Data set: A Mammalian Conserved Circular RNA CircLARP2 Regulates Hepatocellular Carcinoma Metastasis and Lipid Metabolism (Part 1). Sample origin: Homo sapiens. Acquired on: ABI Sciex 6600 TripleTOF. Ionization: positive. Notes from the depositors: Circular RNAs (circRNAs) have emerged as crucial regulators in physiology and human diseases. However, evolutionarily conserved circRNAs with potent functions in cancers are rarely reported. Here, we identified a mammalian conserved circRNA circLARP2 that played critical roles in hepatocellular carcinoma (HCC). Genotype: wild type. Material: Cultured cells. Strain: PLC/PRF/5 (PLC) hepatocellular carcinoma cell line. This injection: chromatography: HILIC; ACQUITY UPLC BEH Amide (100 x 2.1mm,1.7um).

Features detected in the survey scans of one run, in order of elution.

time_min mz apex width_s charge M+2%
17.11 906.789 6.3e6 12 - -
17.11 883.713 4.1e6 5 1 -
17.11 1001.834 2.6e6 15 - -
17.11 843.741 2.0e6 7 - -
17.11 817.725 1.9e6 5 - -
17.11 787.675 1.8e6 7 1 -
17.11 829.667 1.8e6 5 1 -
17.11 1073.894 1.4e6 5 1 -
17.12 855.683 4.2e6 7 1 43
17.12 956.805 3.5e6 4 1 -
17.13 865.724 2.0e7 8 1 21
17.13 881.698 3.6e6 7 1 -
17.13 1002.844 2.6e6 17 - -
17.13 1425.391 2.1e6 4 1 78
17.13 984.833 1.8e6 8 1 -
17.13 1424.388 1.2e6 3 - -
17.14 930.791 5.0e6 4 1 -
17.14 1420.020 4.5e6 8 - -
17.14 664.601 2.1e6 5 1 -
17.16 647.502 6.2e6 6 1 -
17.16 878.723 5.6e6 5 - -
17.16 669.557 3.0e6 5 1 -
17.16 1437.049 2.5e6 8 1 37
17.16 958.819 2.5e6 7 1 -
17.16 1464.072 2.2e6 7 1 -
17.16 909.728 1.7e6 7 1 -
17.16 1472.050 1.6e6 9 - -
17.16 907.712 1.5e6 4 - -
17.16 679.564 1.4e6 5 - -
17.16 935.745 1.4e6 5 1 -
17.16 1489.081 1.2e6 7 - -
17.17 914.815 2.0e7 6 1 -
17.17 587.502 7.8e6 7 1 -
17.17 591.532 6.8e6 10 1 -
17.17 615.533 2.5e6 6 1 -
17.17 630.617 1.2e6 6 - -
17.18 978.845 1.9e7 7 1 26
17.18 955.771 8.0e6 6 1 -
17.18 891.739 7.7e6 6 1 26
17.18 651.533 6.1e6 6 1 25
17.18 966.842 1.8e6 13 - -
17.18 1443.012 1.3e6 6 - -
17.20 880.777 1.3e7 5 1 25
17.20 907.780 6.7e6 9 - -
17.20 908.803 6.5e6 4 1 -
17.20 885.728 4.5e6 4 - -
17.20 695.573 4.4e6 3 1 -
17.20 945.729 4.1e6 4 1 29
17.20 919.714 4.1e6 5 1 -
17.20 940.828 4.0e6 16 1 -
17.20 933.797 3.3e6 8 - -
17.20 383.330 2.8e6 6 1 -
17.20 617.549 2.2e6 9 - -
17.20 1008.893 2.0e6 4 - -
17.20 982.877 1.7e6 11 1 -
17.20 971.741 1.7e6 11 1 -
17.20 1091.945 1.6e6 5 - -
17.20 859.714 1.3e6 3 - -
17.20 1010.848 1.3e6 4 - -
17.21 625.518 1.3e7 5 1 -
17.21 535.508 7.5e6 5 1 -
17.21 982.819 4.0e6 5 1 -
17.21 609.523 3.5e6 5 1 -
17.21 1004.861 3.3e6 7 - -
17.21 690.617 2.9e6 5 1 -
17.21 509.492 2.7e6 4 - -
17.21 864.750 2.2e6 2 - -
17.21 624.506 2.0e6 4 - -
17.21 980.803 1.9e6 3 - -
17.21 917.754 1.6e6 3 - -
17.22 913.801 9.9e6 14 - -
17.22 937.803 5.1e6 15 - -
17.22 962.814 4.7e6 5 1 -
17.22 673.518 2.7e6 5 - -
17.22 981.794 1.7e6 4 - -
17.24 869.697 1.4e7 9 1 -
17.24 1065.929 7.6e6 6 1 33
17.24 597.487 5.7e6 5 - -
17.24 843.683 4.7e6 9 - -
17.24 1039.912 4.5e6 6 1 -
17.25 1684.459 6.5e6 8 1 -
17.25 801.693 4.1e6 7 - -
17.25 1712.481 4.0e6 9 - -
17.25 561.523 3.6e6 6 - -
17.25 882.749 3.2e6 9 - -
17.26 932.861 1.6e7 8 1 25
17.26 831.742 1.5e7 6 1 26
17.26 1653.490 9.8e6 6 1 89
17.26 1628.475 3.6e6 3 - -
17.26 677.551 2.4e6 4 - -
17.26 265.252 2.1e6 4 - -
17.26 311.257 2.0e6 10 - -
17.27 857.758 1.5e7 9 1 28
17.27 1679.505 1.4e7 6 1 71
17.27 919.848 8.9e6 9 - -
17.27 521.456 7.0e6 14 1 -
17.27 1658.445 4.9e6 7 1 71
17.27 1731.536 3.3e6 7 - -
17.27 716.632 2.1e6 7 - -
17.29 905.830 1.3e7 10 1 26
17.29 1686.467 4.5e6 8 1 -
17.29 844.687 3.3e6 8 - -
17.29 217.849 2.7e6 10 - -
17.29 664.456 2.6e6 106 - -
17.30 958.876 1.2e7 12 1 -
17.30 1705.523 7.9e6 8 1 82
17.30 1682.513 5.4e6 7 - -
17.30 217.854 2.5e6 8 - -
17.32 944.863 8.0e6 12 1 -
17.32 1710.475 4.7e6 9 1 -
17.32 1732.541 4.4e6 9 1 -
17.33 912.799 1.7e7 14 - -
17.33 883.774 1.2e7 8 1 -
17.33 547.471 1.1e7 15 1 -
17.33 964.831 6.4e6 8 - -
17.33 982.820 4.1e6 4 - -
17.33 1460.051 3.8e6 6 - -
17.33 1736.492 3.8e6 4 1 101
17.33 971.882 3.0e6 5 - -
17.33 839.741 1.7e6 6 - -
17.34 629.549 1.0e7 7 1 -
17.34 895.713 1.0e7 11 1 28
17.34 1435.041 2.9e6 4 - -
17.34 1433.023 1.9e6 6 - -
17.36 938.816 9.7e6 9 1 -
17.36 894.791 4.7e6 3 - -
17.36 804.741 4.3e6 5 - -
17.36 1430.005 2.8e6 15 1 -
17.36 960.885 2.5e6 6 - -
17.36 611.538 2.0e6 5 - -
17.36 958.823 1.9e6 4 - -
17.37 742.648 1.5e7 6 1 16
17.37 921.730 6.1e6 5 1 33
17.37 970.878 4.1e6 5 - -
17.37 761.587 3.7e6 11 - -
17.37 574.490 2.9e6 6 - -
17.37 732.552 2.1e6 11 - -
17.37 340.292 1.7e6 4 - -
17.38 627.533 1.9e7 6 1 -
17.38 955.847 1.6e7 11 - -
17.38 830.758 4.0e6 6 - -
17.38 965.834 3.8e6 9 - -
17.38 985.897 3.3e6 4 - -
17.38 947.742 3.1e6 3 1 -
17.38 1002.846 3.0e6 9 - -
17.38 957.862 2.9e6 6 - -
17.38 1403.991 1.7e6 4 - -
17.38 282.279 1.5e6 4 - -
17.38 639.570 1.4e6 5 - -
17.39 931.771 1.4e7 10 - -
17.39 747.604 5.9e6 5 1 -
17.39 984.836 4.4e6 4 1 -
17.39 956.772 3.1e6 4 - -
17.39 920.857 3.1e6 16 - -
17.39 593.540 2.6e6 9 - -
17.40 883.716 9.3e6 6 1 -
17.40 573.487 6.7e6 13 - -
17.40 721.588 5.1e6 4 1 -
17.40 909.729 4.7e6 6 1 -
17.40 856.773 4.4e6 10 - -
17.40 960.835 4.3e6 10 - -
17.40 947.881 4.1e6 7 - -
17.40 910.795 4.1e6 5 - -
17.40 785.699 3.3e6 6 - -
17.40 789.732 2.6e6 7 - -
17.40 1739.508 2.1e6 5 - -
17.40 609.522 1.8e6 4 - -
17.40 1713.495 1.8e6 3 - -
17.40 611.502 1.7e6 3 - -
17.42 561.523 2.0e7 8 1 -
17.42 617.549 1.6e7 6 1 -
17.42 507.476 1.1e7 6 1 -
17.42 481.461 7.4e6 5 1 -
17.42 937.760 7.3e6 5 1 -
17.42 716.632 5.2e6 4 - -
17.42 871.773 4.5e6 5 1 -
17.42 811.713 4.4e6 8 1 -
17.42 566.520 4.3e6 7 - -
17.42 834.787 3.9e6 9 1 -
17.42 533.492 3.4e6 7 - -
17.42 921.863 3.1e6 4 - -
17.43 911.745 1.6e7 5 1 -
17.43 806.758 1.4e7 7 1 -
17.43 509.492 1.1e7 7 1 -
17.43 780.742 9.7e6 6 1 24
17.43 653.549 8.1e6 9 1 22
17.43 846.759 5.1e6 5 1 -
17.43 845.757 4.8e6 6 - -
17.43 815.707 4.8e6 7 1 -
17.43 857.698 4.3e6 7 - -
17.43 754.727 2.0e6 4 - -
17.43 763.714 2.0e6 4 - -
17.43 637.555 1.5e6 4 - -
17.43 1687.482 1.2e6 3 - -
17.44 1269.128 1.0e7 6 1 -
17.44 244.214 2.6e6 5 - -
17.44 251.200 2.3e6 12 - -
17.44 217.107 2.1e6 8 - -
17.44 327.304 1.8e6 5 - -
17.45 832.774 8.9e6 9 - -
